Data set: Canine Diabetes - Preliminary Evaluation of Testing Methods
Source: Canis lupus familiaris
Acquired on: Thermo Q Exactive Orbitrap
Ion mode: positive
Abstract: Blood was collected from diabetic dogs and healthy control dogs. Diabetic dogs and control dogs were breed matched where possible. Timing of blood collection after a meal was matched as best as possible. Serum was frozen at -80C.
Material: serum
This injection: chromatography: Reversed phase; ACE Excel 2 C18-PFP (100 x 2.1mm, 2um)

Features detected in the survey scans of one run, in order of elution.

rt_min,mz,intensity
2.80,144.102,1.1e5
2.80,142.962,1.1e5
2.86,169.060,9.6e4
2.87,128.107,2.0e5
2.89,121.040,5.0e5
2.89,161.032,9.2e4
2.90,126.066,9.4e5
2.90,280.090,1.5e5
2.90,142.962,1.1e5
2.90,233.113,8.8e4
2.90,164.054,8.1e4
2.90,251.075,7.5e4
2.92,202.107,1.9e5
2.96,223.988,1.2e5
2.97,180.086,1.1e5
2.99,130.526,8.7e4
3.00,276.143,1.2e5
3.00,142.961,1.1e5
3.01,158.154,3.4e5
3.03,151.039,5.6e5
3.03,133.520,8.9e4
3.04,194.084,5.8e5
3.07,142.961,1.1e5
3.08,116.107,8.7e5
3.08,188.128,7.4e5
3.13,97.008,1.8e5
3.13,115.028,9.1e4
3.14,105.003,2.8e5
3.15,156.065,1.6e5
3.15,185.092,1.4e5
3.15,143.081,1.0e5
3.17,142.961,1.0e5
3.21,113.060,6.0e5
3.21,153.052,5.4e5
3.21,131.070,2.3e5
3.24,214.118,5.8e5
3.24,157.974,2.1e5
3.24,211.118,8.4e4
3.27,83.022,3.5e5
3.31,171.149,2.6e5
